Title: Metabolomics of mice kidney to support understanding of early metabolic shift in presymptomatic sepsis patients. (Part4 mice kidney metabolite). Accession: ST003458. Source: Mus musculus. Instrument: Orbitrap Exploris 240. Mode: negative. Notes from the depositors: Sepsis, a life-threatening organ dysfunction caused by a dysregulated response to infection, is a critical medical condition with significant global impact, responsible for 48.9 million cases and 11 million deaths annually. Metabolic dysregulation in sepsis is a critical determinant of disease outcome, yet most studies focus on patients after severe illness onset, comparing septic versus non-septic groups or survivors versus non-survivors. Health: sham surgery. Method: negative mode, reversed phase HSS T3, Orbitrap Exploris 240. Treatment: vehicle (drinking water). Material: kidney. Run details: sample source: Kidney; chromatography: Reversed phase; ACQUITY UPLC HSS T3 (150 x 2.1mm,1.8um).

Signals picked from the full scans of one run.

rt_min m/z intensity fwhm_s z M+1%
5.47 231.871 8.7e4 25 - -
5.47 172.830 8.7e4 25 - -
5.47 228.846 7.9e4 6 - -
5.47 248.904 7.4e4 25 - -
5.47 293.885 6.9e4 25 - -
5.47 119.908 6.7e4 10 - -
5.47 201.889 6.7e4 8 - -
5.47 187.873 6.6e4 9 - -
5.47 213.915 6.5e4 25 - -
5.47 213.873 6.3e4 7 - -
5.49 170.833 1.4e5 27 - -
5.49 192.993 6.3e4 27 - -
5.50 334.960 8.1e4 5 - -
5.50 416.129 5.9e4 4 - -
5.51 265.083 3.7e5 3 1 18
5.51 418.145 3.1e5 3 - -
5.51 307.016 2.8e5 4 - -
5.51 318.168 2.2e5 3 - -
5.51 342.125 2.0e5 3 - -
5.51 304.152 1.8e5 3 - -
5.51 296.987 1.6e5 4 - -
5.51 367.147 1.5e5 3 - -
5.51 286.177 1.5e5 3 - -
5.51 385.032 1.3e5 4 - -
5.51 360.178 1.1e5 3 - -
5.51 188.093 1.1e5 3 - -
5.51 386.118 1.0e5 3 - -
5.51 315.049 1.0e5 3 - -
5.51 309.013 9.3e4 3 - -
5.51 349.868 6.2e4 68 - -
5.51 288.157 5.9e4 4 - -
5.52 475.983 5.0e5 3 1 34
5.52 558.161 4.9e5 3 1 24
5.52 359.055 4.6e5 3 - -
5.52 435.147 4.6e5 3 - -
5.52 273.055 4.4e5 3 - -
5.52 400.178 4.2e5 3 - -
5.52 217.119 3.7e5 3 - -
5.52 442.173 2.9e5 3 1 25
5.52 255.044 2.7e5 3 - -
5.52 513.163 2.3e5 3 - -
5.52 154.089 2.2e5 3 - -
5.52 512.156 2.1e5 3 - -
5.52 326.060 2.1e5 3 - -
5.52 447.177 1.9e5 2 - -
5.52 488.178 1.7e5 3 - -
5.52 436.135 1.6e5 3 - -
5.52 437.143 1.6e5 3 - -
5.52 363.050 1.5e5 3 1 15
5.52 394.162 1.5e5 3 - -
5.52 263.026 1.5e5 3 - -
5.52 480.145 1.3e5 3 - -
5.52 624.147 1.3e5 3 - -
5.52 240.109 1.3e5 3 - -
5.52 390.150 1.3e5 3 - -
5.52 457.146 1.1e5 3 - -
5.52 298.984 1.1e5 3 - -
5.52 579.149 9.7e4 3 - -
5.52 302.080 9.2e4 3 - -
5.52 305.989 9.1e4 3 - -
5.52 548.132 9.0e4 3 - -
5.52 309.984 9.0e4 3 - -
5.52 429.977 8.6e4 3 - -
5.52 288.091 8.5e4 3 - -
5.52 473.988 7.9e4 3 - -
5.52 598.746 7.6e4 3 - -
5.52 186.934 7.1e4 7 - -
5.52 766.040 6.8e4 3 - -
5.52 591.106 6.5e4 3 - -
5.52 465.954 6.3e4 3 - -
5.53 297.995 5.5e5 3 1 11
5.53 241.083 3.6e5 3 - -
5.53 355.076 3.4e5 3 1 9
5.53 489.166 3.0e5 3 - -
5.53 277.060 2.9e5 3 - -
5.53 357.226 2.2e5 3 - -
5.53 171.116 1.9e5 3 - -
5.53 287.089 1.8e5 3 - -
5.53 297.122 1.4e5 2 - -
5.53 321.001 1.3e5 3 - -
5.53 307.986 1.0e5 3 - -
5.53 376.011 1.0e5 3 - -
5.53 946.448 9.9e4 3 - -
5.53 386.040 9.9e4 3 - -
5.53 261.146 9.3e4 3 - -
5.53 279.057 9.2e4 3 - -
5.53 331.030 8.3e4 3 - -
5.53 463.982 7.9e4 4 - -
5.53 316.188 6.8e4 5 - -
5.53 262.018 6.7e4 3 - -
5.53 301.988 6.3e4 3 - -
5.54 388.173 2.1e5 3 - -
5.54 316.038 1.3e5 3 - -
5.55 426.089 1.9e5 2 - -
5.55 550.111 1.8e5 2 - -
5.55 453.170 1.7e5 4 - -
5.55 392.127 1.6e5 3 - -
5.55 320.173 1.5e5 3 - -
5.55 427.096 1.5e5 2 - -
5.55 435.112 1.3e5 2 - -
